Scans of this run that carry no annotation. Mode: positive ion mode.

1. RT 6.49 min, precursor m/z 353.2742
```
179.038:1.00
197.047:0.04
351.255:0.07
353.269:0.88
```

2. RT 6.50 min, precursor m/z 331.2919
```
81.075:0.67
83.091:0.44
95.091:1.00
97.106:0.55
107.091:0.50
109.106:0.67
119.091:0.41
121.106:0.71
133.105:0.45
135.121:0.60
147.121:0.36
149.137:0.41
245.229:0.38
263.241:0.48
```

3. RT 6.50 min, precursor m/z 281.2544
```
81.074:0.20
95.091:0.26
104.114:0.28
109.106:0.28
125.004:0.25
131.006:0.20
149.016:0.19
154.947:0.21
180.960:0.25
184.078:1.00
198.970:0.21
216.980:0.34
228.980:0.20
281.251:0.28
```

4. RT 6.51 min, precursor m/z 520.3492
```
86.101:0.04
104.112:0.22
125.005:0.06
184.077:1.00
185.080:0.07
502.329:0.04
```

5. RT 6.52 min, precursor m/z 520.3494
```
86.102:0.06
104.112:0.23
125.005:0.07
184.077:1.00
185.080:0.07
520.342:0.18
```

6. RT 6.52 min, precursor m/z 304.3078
```
91.060:0.70
107.090:0.04
212.241:1.00
213.246:0.09
274.130:0.05
```

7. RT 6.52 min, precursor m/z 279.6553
```
81.076:0.30
86.101:0.16
95.090:0.28
104.112:0.40
112.997:0.24
125.006:0.22
131.005:0.27
136.937:0.28
154.947:0.32
180.962:0.20
184.077:1.00
190.966:0.16
216.981:0.24
228.982:0.17
```

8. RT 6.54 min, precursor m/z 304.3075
```
91.059:1.00
92.061:0.05
93.074:0.05
107.088:0.05
212.241:0.90
213.242:0.11
274.130:0.04
304.304:0.58
```

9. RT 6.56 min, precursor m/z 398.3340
```
85.034:0.96
93.075:0.09
95.091:0.13
102.094:0.10
107.091:0.11
121.104:0.11
135.122:0.15
144.106:0.19
147.121:0.11
159.123:0.12
161.136:0.13
339.256:0.17
396.353:0.19
398.330:1.00
```

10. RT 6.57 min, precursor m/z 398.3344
```
81.076:0.07
85.034:1.00
86.038:0.07
95.091:0.05
109.105:0.05
121.106:0.13
135.121:0.07
144.107:0.13
149.135:0.09
161.135:0.05
189.130:0.06
329.200:0.08
339.256:0.14
396.348:0.15
```

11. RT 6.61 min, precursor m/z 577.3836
```
97.070:0.11
109.070:0.13
141.022:0.42
149.100:0.06
159.032:0.07
203.146:0.07
253.197:0.05
257.192:0.26
271.208:0.14
365.323:0.14
383.333:1.00
384.335:0.31
401.344:0.25
402.347:0.09
```

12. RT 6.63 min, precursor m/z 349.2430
```
98.982:0.89
107.091:0.64
109.106:0.54
133.105:0.84
135.122:0.68
307.204:0.46
311.193:0.53
325.206:1.00
329.197:0.49
331.160:0.51
343.221:0.50
347.166:0.56
347.193:0.54
347.221:0.49
```

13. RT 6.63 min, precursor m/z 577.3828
```
97.069:0.17
109.069:0.14
141.022:0.49
159.034:0.12
161.137:0.09
253.198:0.08
257.194:0.29
258.195:0.09
271.210:0.16
365.324:0.15
383.333:1.00
384.338:0.32
401.342:0.24
402.349:0.09
```

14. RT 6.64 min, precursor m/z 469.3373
```
86.103:0.45
103.082:0.28
104.112:0.52
131.076:0.90
135.122:0.33
149.101:1.00
150.103:0.39
184.076:0.77
189.130:0.36
190.136:0.31
315.261:0.32
466.333:0.51
467.282:0.58
467.317:0.77
```

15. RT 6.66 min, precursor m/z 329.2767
```
81.075:0.53
93.075:0.40
95.090:1.00
107.090:0.33
109.106:0.69
121.105:0.55
123.122:0.24
133.105:0.29
135.122:0.36
145.106:0.26
147.121:0.30
149.137:0.25
261.225:0.44
279.234:0.49
```

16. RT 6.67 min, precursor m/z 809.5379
```
131.075:0.80
132.079:0.19
351.251:0.16
481.329:0.17
483.311:0.22
737.504:1.00
738.503:0.38
```

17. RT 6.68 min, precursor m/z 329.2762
```
81.076:0.61
93.074:0.44
95.091:1.00
107.091:0.37
109.106:0.76
121.106:0.36
123.122:0.41
133.105:0.33
135.121:0.39
147.122:0.25
149.136:0.26
161.136:0.31
261.225:0.37
279.236:0.44
```

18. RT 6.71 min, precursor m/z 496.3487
```
86.102:0.05
104.112:0.24
125.004:0.08
184.077:1.00
185.080:0.08
313.277:0.04
478.331:0.04
```

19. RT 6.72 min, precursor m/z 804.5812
```
103.080:0.13
117.096:0.12
131.075:1.00
132.078:0.07
175.138:0.11
189.116:0.15
247.157:0.08
305.198:0.05
737.504:0.10
```

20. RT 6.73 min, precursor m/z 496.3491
```
86.102:0.05
104.112:0.23
125.004:0.07
184.077:1.00
185.080:0.07
313.277:0.05
```

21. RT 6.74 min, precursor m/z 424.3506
```
85.034:0.59
95.090:0.06
109.106:0.05
119.090:0.05
133.106:0.05
144.106:0.15
147.120:0.04
149.100:0.29
151.080:0.05
175.152:0.05
189.131:0.07
335.193:0.30
353.202:0.19
424.345:1.00
```

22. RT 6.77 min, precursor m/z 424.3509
```
85.034:0.48
144.107:0.06
149.100:1.00
150.103:0.11
151.079:0.06
175.115:0.09
189.131:0.43
191.111:0.06
203.148:0.14
257.191:0.08
317.180:0.07
335.193:0.29
336.194:0.07
353.203:0.16
```

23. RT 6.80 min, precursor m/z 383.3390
```
81.075:0.35
107.090:0.36
109.106:0.44
121.106:0.35
131.090:0.49
133.105:0.67
135.120:0.40
145.106:0.95
147.121:0.62
157.106:0.87
159.121:1.00
161.136:0.35
199.152:0.36
365.322:0.62
```

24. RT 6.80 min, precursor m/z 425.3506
```
85.034:0.21
135.121:0.07
147.121:0.08
149.100:1.00
150.103:0.10
161.138:0.07
175.114:0.12
189.131:0.43
203.147:0.11
309.259:0.17
310.263:0.09
337.256:0.08
355.266:0.08
356.267:0.07
```

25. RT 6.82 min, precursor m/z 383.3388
```
95.090:0.50
105.074:0.48
107.090:0.49
119.089:0.43
121.105:0.48
133.106:0.66
145.105:0.90
147.122:0.67
157.106:1.00
159.121:0.93
161.137:0.63
199.152:0.41
281.229:0.44
365.322:0.45
```

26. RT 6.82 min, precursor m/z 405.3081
```
133.104:0.15
145.105:0.56
147.120:0.20
149.137:0.20
159.122:0.13
199.150:0.20
201.169:0.17
213.167:0.17
215.182:0.24
309.260:1.00
310.264:0.25
337.254:0.28
355.266:0.46
369.280:0.25
```

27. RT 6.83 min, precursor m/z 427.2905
```
85.034:0.10
95.091:0.05
121.105:0.04
149.100:1.00
150.102:0.08
174.109:0.04
175.116:0.17
189.132:0.44
190.137:0.05
203.147:0.10
355.218:0.06
424.343:0.10
425.293:0.06
425.344:0.04
```

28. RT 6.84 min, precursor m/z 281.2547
```
81.075:0.90
83.091:0.47
93.075:0.58
95.091:1.00
97.106:0.33
107.090:0.35
109.106:0.67
119.090:0.49
121.105:0.55
123.121:0.30
133.106:0.50
135.121:0.39
147.121:0.53
149.137:0.28
```

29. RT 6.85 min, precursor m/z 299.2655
```
81.076:0.59
83.091:0.43
93.075:0.38
95.090:1.00
97.105:0.36
107.090:0.45
109.106:0.68
119.090:0.37
121.105:0.57
133.105:0.40
135.121:0.50
147.121:0.40
149.137:0.32
161.136:0.34
```

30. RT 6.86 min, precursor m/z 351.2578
```
95.092:0.05
105.072:0.06
106.073:0.08
107.093:0.06
116.990:0.10
119.089:0.06
123.047:0.11
149.108:0.06
305.247:0.05
333.154:0.09
335.170:0.13
337.207:0.05
349.237:0.41
351.253:1.00
```

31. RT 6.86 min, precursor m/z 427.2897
```
85.035:0.03
149.100:0.43
150.103:0.04
151.079:0.03
175.116:0.06
189.131:0.12
203.146:0.05
337.207:0.07
338.209:0.03
355.217:0.07
356.220:0.03
424.345:0.03
425.339:0.04
427.284:1.00
```

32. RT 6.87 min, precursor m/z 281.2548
```
69.076:0.26
81.075:0.70
83.091:0.42
93.075:0.37
95.091:1.00
97.106:0.28
105.074:0.31
107.090:0.41
109.106:0.48
119.090:0.31
121.106:0.36
133.105:0.42
135.121:0.24
147.121:0.32
```

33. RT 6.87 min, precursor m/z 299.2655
```
81.076:0.60
83.091:0.36
93.075:0.39
95.090:1.00
97.106:0.32
107.090:0.44
109.106:0.61
119.090:0.31
121.106:0.58
123.121:0.28
133.105:0.52
135.121:0.41
147.121:0.44
149.136:0.33
```

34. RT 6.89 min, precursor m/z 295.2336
```
81.076:0.53
91.059:0.38
93.075:0.71
95.091:0.71
105.074:0.28
107.091:0.51
109.106:0.40
119.090:0.48
121.105:0.36
133.106:0.36
135.121:0.51
149.027:0.27
151.116:0.97
179.147:1.00
```

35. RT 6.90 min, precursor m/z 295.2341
```
79.060:0.44
81.076:0.56
93.075:0.93
95.090:0.57
105.074:0.41
107.090:0.51
109.105:0.37
119.088:0.36
121.106:0.45
135.121:0.54
151.116:1.00
161.137:0.37
179.147:0.87
277.219:0.33
```

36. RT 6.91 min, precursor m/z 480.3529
```
86.102:0.19
104.112:0.60
125.004:0.44
149.100:0.05
165.095:0.05
166.066:0.06
181.030:0.30
184.077:0.90
185.081:0.08
240.103:0.31
241.105:0.04
293.275:0.04
356.151:0.05
480.347:1.00
```

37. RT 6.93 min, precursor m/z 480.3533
```
86.101:0.20
104.111:0.60
124.081:0.09
125.004:0.42
149.100:0.05
165.094:0.05
166.068:0.05
181.030:0.30
184.077:0.81
185.079:0.06
240.102:0.32
293.274:0.10
356.154:0.06
480.347:1.00
```

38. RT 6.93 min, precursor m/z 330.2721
```
76.045:0.09
81.076:0.23
83.091:0.22
91.060:0.11
95.091:0.33
97.107:0.16
107.091:0.12
109.105:0.19
119.089:1.00
121.105:0.27
131.089:0.08
135.121:0.18
149.133:0.09
212.244:0.14
```

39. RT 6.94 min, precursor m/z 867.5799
```
103.081:0.13
117.095:0.14
131.075:1.00
132.078:0.24
175.139:0.13
189.117:0.16
795.543:0.59
796.546:0.16
```

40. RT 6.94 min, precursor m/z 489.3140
```
81.076:0.06
109.106:0.07
117.094:0.12
131.073:0.14
165.094:0.09
317.151:0.07
355.215:0.07
375.202:0.07
433.244:0.06
453.300:0.17
486.326:0.07
486.366:0.21
487.306:0.18
487.375:1.00
```

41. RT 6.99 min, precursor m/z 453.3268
```
95.092:0.02
107.089:0.01
109.105:0.01
115.041:0.13
119.091:0.01
121.105:0.01
135.120:0.02
137.065:0.05
147.121:0.01
159.120:0.01
361.274:0.04
450.364:0.02
451.362:0.01
453.321:1.00
```

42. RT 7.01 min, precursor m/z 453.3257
```
95.092:0.26
107.093:0.24
115.042:1.00
121.106:0.22
123.121:0.20
135.120:0.33
137.065:0.24
149.100:0.31
165.096:0.23
175.153:0.22
317.246:0.37
357.280:0.21
361.275:0.21
397.278:0.19
```

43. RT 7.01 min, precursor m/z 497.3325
```
95.091:0.01
109.104:0.01
121.105:0.01
131.074:0.01
184.078:0.02
258.115:0.01
331.268:0.01
337.214:0.01
347.259:0.01
477.299:0.01
479.319:0.01
481.297:0.01
495.309:0.08
497.326:1.00
```

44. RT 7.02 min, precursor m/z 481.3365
```
86.103:0.02
104.112:0.06
125.004:0.04
149.100:0.02
165.095:0.02
184.077:0.08
187.040:0.06
224.094:0.05
240.101:0.03
293.274:0.03
317.247:0.14
318.252:0.04
479.318:0.03
481.329:1.00
```

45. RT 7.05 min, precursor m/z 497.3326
```
123.048:0.13
147.119:0.14
161.137:0.19
173.080:0.14
184.076:0.30
258.120:0.17
333.249:0.14
355.217:0.14
451.277:0.13
479.313:0.18
480.272:0.17
494.333:0.12
495.306:1.00
495.343:0.59
```

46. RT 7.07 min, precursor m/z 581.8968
```
103.080:0.14
117.097:0.18
131.074:1.00
133.090:0.07
175.138:0.07
189.115:0.07
201.100:0.07
230.121:0.15
367.339:0.07
456.341:0.08
548.357:0.96
548.856:0.59
549.360:0.17
579.372:0.08
```

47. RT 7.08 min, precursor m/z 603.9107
```
103.081:0.16
117.096:0.20
131.075:1.00
132.078:0.13
175.137:0.08
189.115:0.08
230.119:0.11
259.141:0.08
425.340:0.07
570.371:0.82
570.869:0.62
571.370:0.09
600.904:0.08
601.373:0.10
```

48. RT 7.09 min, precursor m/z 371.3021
```
95.091:0.33
107.091:0.34
109.106:0.42
121.104:0.46
133.105:0.41
135.122:0.53
147.122:0.50
149.137:0.44
159.122:0.45
161.135:0.58
187.152:0.31
215.181:0.47
261.187:0.38
371.297:1.00
```

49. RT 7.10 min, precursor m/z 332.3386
```
91.059:0.95
92.062:0.05
119.090:0.17
240.237:0.05
240.273:1.00
241.276:0.16
```

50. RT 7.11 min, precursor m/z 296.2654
```
81.075:0.06
110.065:0.22
250.257:0.17
278.251:1.00
279.255:0.15
```

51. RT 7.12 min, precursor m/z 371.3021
```
95.090:0.55
107.091:0.92
109.106:0.74
119.090:0.80
121.106:0.82
133.106:1.00
135.121:0.88
147.121:0.97
149.137:0.85
159.121:0.64
161.137:0.96
175.151:0.61
201.167:0.64
215.183:0.89
```

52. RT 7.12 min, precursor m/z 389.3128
```
95.091:0.29
107.090:0.31
121.105:0.33
133.105:0.40
135.121:0.50
147.121:0.53
149.136:0.34
161.137:0.43
175.152:0.37
201.168:0.27
215.183:0.38
261.188:0.25
339.271:0.26
371.296:1.00
```

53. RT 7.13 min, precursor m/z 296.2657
```
81.075:0.05
93.075:0.04
95.091:0.05
105.074:0.05
110.064:0.32
147.122:0.15
250.257:0.14
278.251:1.00
279.253:0.11
```

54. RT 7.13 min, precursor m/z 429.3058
```
81.076:0.16
85.034:0.82
95.090:0.18
109.106:0.21
119.087:0.22
121.106:0.24
135.122:0.20
144.108:0.17
149.100:0.19
149.136:0.26
175.152:0.16
187.151:0.16
426.359:1.00
427.365:0.38
```

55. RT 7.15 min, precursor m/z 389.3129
```
107.090:0.34
109.106:0.30
121.105:0.29
133.106:0.38
135.121:0.59
147.122:0.65
149.136:0.50
161.137:0.59
163.154:0.27
175.152:0.33
201.167:0.29
215.182:0.39
371.297:1.00
372.299:0.27
```

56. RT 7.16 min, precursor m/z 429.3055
```
85.035:0.94
95.089:0.68
109.106:0.42
133.106:0.27
135.120:0.39
137.066:0.32
144.107:0.44
149.138:0.42
159.120:0.30
175.151:0.33
411.326:0.27
426.360:1.00
427.302:0.36
427.354:0.60
```

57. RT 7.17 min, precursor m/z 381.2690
```
113.005:0.13
119.090:0.07
133.107:0.12
147.121:0.09
159.119:0.05
169.032:0.10
255.213:0.17
257.228:0.07
259.133:0.07
335.191:0.05
353.198:0.08
354.212:0.05
371.219:0.07
381.265:1.00
```

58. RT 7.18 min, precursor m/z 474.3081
```
131.075:0.19
147.120:0.07
165.094:0.23
174.096:0.11
194.111:0.12
201.102:0.13
203.116:0.08
205.131:0.07
230.120:0.24
430.306:0.10
438.291:1.00
438.791:0.85
439.293:0.17
472.347:0.07
```

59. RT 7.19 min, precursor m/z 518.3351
```
87.050:0.30
103.043:0.45
117.095:0.88
157.125:0.38
175.136:0.63
375.196:0.43
433.245:0.43
482.318:0.40
489.325:0.56
489.828:0.39
491.282:0.46
515.327:0.61
515.371:1.00
516.377:0.75
```

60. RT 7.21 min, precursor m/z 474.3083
```
109.105:0.05
131.075:0.08
149.098:0.05
165.096:0.09
173.137:0.04
174.094:0.05
201.098:0.08
259.144:0.04
438.290:0.33
438.789:0.23
439.292:0.05
471.345:0.05
472.349:0.04
474.302:1.00
```

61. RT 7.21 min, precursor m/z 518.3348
```
87.050:0.35
103.043:0.35
107.091:0.33
117.096:0.68
133.107:0.31
135.120:0.33
317.160:0.31
375.199:0.56
433.239:0.51
489.326:0.55
491.280:0.58
515.281:0.43
515.368:1.00
516.377:0.92
```

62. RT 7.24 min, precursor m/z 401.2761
```
95.091:0.04
109.105:0.05
121.105:0.05
135.121:0.09
137.065:0.05
147.122:0.05
149.134:0.04
151.080:1.00
152.082:0.09
177.095:0.10
191.110:0.34
192.113:0.09
205.126:0.21
353.199:0.04
```

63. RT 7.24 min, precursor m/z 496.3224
```
98.990:0.68
117.097:0.71
121.107:0.54
124.044:0.92
131.074:0.55
155.017:0.87
194.109:0.51
331.179:0.87
389.251:0.77
467.310:1.00
467.811:0.89
493.312:0.97
494.329:0.89
494.354:0.98
```

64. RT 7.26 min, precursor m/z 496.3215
```
98.990:0.51
109.105:0.25
117.059:0.43
117.096:0.40
124.079:0.24
155.015:1.00
184.076:0.23
331.173:0.25
389.221:0.33
447.262:0.22
467.307:0.37
467.814:0.27
493.344:0.33
494.363:0.24
```

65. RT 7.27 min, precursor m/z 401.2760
```
93.075:0.09
133.104:0.06
135.119:0.12
147.121:0.08
151.080:1.00
152.083:0.08
161.138:0.10
163.152:0.05
177.093:0.10
191.111:0.46
203.109:0.08
205.126:0.18
215.184:0.06
385.353:0.05
```

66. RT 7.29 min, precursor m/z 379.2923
```
95.091:0.06
109.104:0.05
123.048:1.00
124.052:0.05
137.063:0.09
149.063:0.09
151.078:0.05
321.215:0.04
333.280:0.05
335.178:0.04
339.222:0.27
357.224:0.06
361.279:0.23
377.265:0.08
```

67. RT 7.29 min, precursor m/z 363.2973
```
121.067:0.06
123.049:1.00
124.049:0.06
137.066:0.11
137.136:0.05
149.028:0.05
149.064:0.18
163.079:0.18
164.086:0.07
177.093:0.06
339.227:0.09
341.255:0.06
```

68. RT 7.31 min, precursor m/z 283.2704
```
81.076:0.11
83.091:0.11
93.075:0.11
95.090:0.13
97.069:0.09
97.106:0.11
107.091:0.17
109.106:0.09
121.106:0.16
135.121:0.18
149.137:0.13
163.152:0.07
225.188:0.13
281.251:1.00
```

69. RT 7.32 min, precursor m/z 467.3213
```
149.100:0.01
194.130:0.01
317.249:0.23
318.251:0.04
319.254:0.01
465.299:0.02
467.315:1.00
```

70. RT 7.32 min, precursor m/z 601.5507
```
135.122:0.11
139.116:0.12
149.137:0.13
153.132:0.13
163.152:0.11
167.147:0.11
177.168:0.09
181.163:0.11
247.246:0.45
248.249:0.09
265.256:0.75
266.260:0.16
283.267:1.00
284.270:0.20
```

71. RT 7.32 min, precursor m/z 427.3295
```
123.085:0.05
135.121:0.05
151.080:1.00
152.083:0.10
165.095:0.04
177.095:0.06
191.111:0.25
205.126:0.11
339.224:0.15
357.234:0.12
```

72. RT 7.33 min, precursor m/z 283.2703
```
81.075:0.19
83.091:0.23
93.075:0.29
95.091:0.33
97.070:0.19
97.106:0.24
107.090:0.29
109.106:0.18
111.085:0.13
121.106:0.28
135.121:0.34
149.137:0.25
163.152:0.13
281.251:1.00
```

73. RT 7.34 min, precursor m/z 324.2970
```
67.061:0.21
81.075:0.73
93.075:0.33
95.091:1.00
105.075:0.20
107.090:0.28
109.106:0.52
119.090:0.22
121.106:0.23
133.106:0.30
135.121:0.22
147.121:0.21
306.282:0.99
307.270:0.35
```

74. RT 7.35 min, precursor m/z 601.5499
```
125.101:0.09
135.122:0.10
139.116:0.13
149.137:0.12
153.132:0.14
163.152:0.11
167.147:0.12
181.162:0.11
195.178:0.09
247.245:0.45
265.256:0.72
266.259:0.16
283.266:1.00
284.270:0.21
```

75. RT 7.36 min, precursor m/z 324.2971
```
67.061:0.24
79.060:0.22
81.075:0.82
91.059:0.24
93.075:0.31
95.091:1.00
105.075:0.18
107.090:0.24
109.106:0.41
121.106:0.22
123.122:0.19
133.105:0.21
306.282:0.73
307.269:0.24
```

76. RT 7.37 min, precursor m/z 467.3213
```
89.065:0.02
95.092:0.03
109.105:0.02
133.089:0.03
149.100:0.03
151.079:0.03
165.095:0.02
189.131:0.03
315.230:0.02
317.247:0.19
318.252:0.04
357.233:0.02
465.299:0.13
467.314:1.00
```

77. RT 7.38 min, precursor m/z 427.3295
```
109.105:0.07
135.119:0.06
147.122:0.07
151.080:1.00
152.082:0.13
165.096:0.07
191.110:0.19
192.113:0.06
205.126:0.09
321.212:0.08
339.224:0.38
357.233:0.24
358.237:0.06
375.244:0.08
```

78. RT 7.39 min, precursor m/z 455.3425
```
109.106:0.01
115.042:0.19
135.122:0.01
149.099:0.01
151.080:0.01
159.125:0.01
165.091:0.01
189.134:0.01
191.114:0.01
324.291:0.01
339.226:0.01
363.289:0.02
453.258:0.01
455.336:1.00
```

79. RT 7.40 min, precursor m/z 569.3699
```
87.049:0.01
103.045:0.02
117.095:0.03
165.095:0.02
175.137:0.02
313.201:0.01
361.189:0.02
419.225:0.02
477.267:0.02
533.354:0.02
535.313:0.02
540.361:0.02
540.867:0.02
569.361:1.00
```

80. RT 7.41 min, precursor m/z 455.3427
```
95.091:0.11
107.091:0.18
109.104:0.11
115.041:1.00
119.089:0.10
121.104:0.15
135.122:0.10
161.137:0.11
163.152:0.11
173.137:0.11
189.167:0.11
324.294:0.11
363.291:0.23
453.266:0.16
```

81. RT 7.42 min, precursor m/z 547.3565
```
87.049:0.39
103.044:0.50
117.095:1.00
157.126:0.38
175.135:0.73
184.077:0.34
313.200:0.38
331.210:0.32
375.201:0.58
433.242:0.63
487.281:0.69
491.286:0.46
511.332:0.31
518.344:0.69
```

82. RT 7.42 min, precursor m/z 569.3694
```
103.043:0.40
117.095:1.00
147.069:0.27
157.126:0.36
165.095:0.51
175.138:0.98
233.180:0.31
361.189:0.63
419.227:0.52
477.270:0.48
533.852:0.31
535.308:0.46
540.356:0.66
540.858:0.32
```

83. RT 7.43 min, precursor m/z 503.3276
```
131.075:0.12
165.095:0.03
181.084:0.02
201.100:0.02
259.140:0.02
389.252:0.02
467.311:0.46
467.813:0.21
468.312:0.11
500.378:0.08
501.325:0.05
501.354:0.07
501.393:0.04
503.322:1.00
```

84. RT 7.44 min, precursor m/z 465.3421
```
93.075:0.02
95.092:0.02
135.122:0.02
149.100:0.06
151.083:0.05
165.094:0.03
189.132:0.05
294.320:0.03
313.216:0.02
317.250:0.03
381.278:0.05
382.280:0.02
463.285:0.03
465.336:1.00
```

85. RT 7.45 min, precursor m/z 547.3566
```
103.044:0.63
104.111:0.41
117.096:0.57
175.138:0.55
184.077:1.00
317.159:0.40
371.244:0.29
375.202:0.47
433.241:0.57
487.284:0.61
491.277:0.30
518.343:0.53
518.846:0.73
545.348:0.44
```

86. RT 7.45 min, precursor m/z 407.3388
```
95.091:0.15
105.075:0.10
109.104:0.13
121.106:0.14
123.048:0.28
123.121:0.12
147.120:0.11
149.065:0.26
149.100:1.00
149.137:0.12
163.081:0.14
163.114:0.10
189.133:0.34
203.148:0.10
```

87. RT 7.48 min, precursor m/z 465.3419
```
107.091:0.04
149.100:0.10
149.135:0.05
163.114:0.03
165.095:0.42
166.096:0.06
189.133:0.06
243.214:0.04
315.233:0.06
317.247:0.04
427.359:0.04
429.315:0.03
465.335:1.00
```

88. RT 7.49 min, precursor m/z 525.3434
```
87.049:0.04
104.112:0.22
117.059:0.06
117.096:0.06
184.077:1.00
331.175:0.05
331.213:0.05
341.310:0.12
389.220:0.10
447.259:0.08
496.336:0.16
496.838:0.12
505.299:0.06
506.359:0.07
```

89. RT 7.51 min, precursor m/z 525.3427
```
104.112:0.26
117.094:0.09
125.005:0.10
131.074:0.06
175.137:0.06
184.077:1.00
331.173:0.05
341.309:0.13
389.219:0.10
447.258:0.11
496.333:0.19
496.833:0.06
497.335:0.06
505.301:0.07
```

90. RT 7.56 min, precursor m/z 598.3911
```
81.037:0.10
81.076:0.10
103.043:0.11
103.082:0.15
115.079:0.12
117.095:0.37
131.076:0.69
175.138:0.39
279.232:0.12
313.201:0.12
562.373:1.00
562.875:0.65
563.376:0.43
569.381:0.20
```

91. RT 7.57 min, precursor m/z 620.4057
```
87.049:0.20
103.043:0.32
117.096:0.92
131.074:1.00
157.128:0.18
175.137:0.56
321.239:0.23
540.005:0.35
558.017:0.21
584.388:0.68
584.882:0.44
591.396:0.18
591.895:0.19
617.433:0.26
```

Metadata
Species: Mus musculus
Mass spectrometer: impact
Preparation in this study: Frozen fecal pellets extracted with 50% methanol; reverse-phase C18 LC-MS on a Bruker maXis Impact QTOF, ESI positive mode.
Study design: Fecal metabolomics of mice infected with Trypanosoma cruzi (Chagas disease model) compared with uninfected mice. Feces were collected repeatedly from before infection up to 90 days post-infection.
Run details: infection phase: post; latitude and longitude as deposited: 32.84 N, 117.26 W; method: LC-MS C18 positive ESI, maXis Impact; material: feces; treatment: Trypanosoma cruzi infection (CL+Luc); health: Chagas disease (infected); time: day 17 post-infection; extract: 50% methanol
